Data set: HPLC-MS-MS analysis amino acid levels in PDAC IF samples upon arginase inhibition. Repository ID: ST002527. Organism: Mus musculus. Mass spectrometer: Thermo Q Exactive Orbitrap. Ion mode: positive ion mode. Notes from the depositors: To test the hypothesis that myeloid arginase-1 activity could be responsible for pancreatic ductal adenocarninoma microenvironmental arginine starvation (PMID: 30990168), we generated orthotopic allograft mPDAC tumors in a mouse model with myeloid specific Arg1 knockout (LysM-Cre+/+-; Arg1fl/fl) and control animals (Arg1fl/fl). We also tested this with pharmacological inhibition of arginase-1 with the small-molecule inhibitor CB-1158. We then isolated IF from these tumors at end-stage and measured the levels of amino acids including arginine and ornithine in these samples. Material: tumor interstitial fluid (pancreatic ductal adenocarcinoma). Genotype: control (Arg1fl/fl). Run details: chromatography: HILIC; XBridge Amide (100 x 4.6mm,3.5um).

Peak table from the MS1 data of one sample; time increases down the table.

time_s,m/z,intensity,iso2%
379,325.0806,4.4e4,-
379,214.9627,3.8e4,-
379,230.2111,3.6e4,-
379,171.1132,3.3e4,-
379,498.1863,3.2e4,-
379,356.2423,3.1e4,-
381,197.0395,5.8e5,-
381,457.7938,3.9e5,-
381,168.0653,3.3e5,-
381,262.2011,2.5e5,-
381,243.0983,1.5e5,-
381,155.0870,1.0e5,-
381,124.9996,9.8e4,-
381,308.1852,8.7e4,-
381,472.7993,7.7e4,-
381,323.0651,6.4e4,-
381,422.1946,5.9e4,-
381,460.2727,5.4e4,-
381,160.0967,4.6e4,-
381,450.7861,4.2e4,-
381,280.0965,3.9e4,-
381,337.1430,3.6e4,-
381,411.1177,3.3e4,-
381,376.3416,2.9e4,-
381,201.1118,2.7e4,-
381,232.1905,2.6e4,-
382,117.1134,4.2e5,-
382,116.7936,1.9e5,-
382,101.0954,9.9e4,-
382,150.0548,7.1e4,-
382,324.1578,5.6e4,-
382,251.0773,5.5e4,-
382,101.0930,5.5e4,-
382,89.0590,4.8e4,-
382,91.0582,4.7e4,-
382,89.0573,4.6e4,-
382,240.0275,4.0e4,-
382,172.1331,3.8e4,-
382,217.0494,3.1e4,-
382,491.1473,2.9e4,-
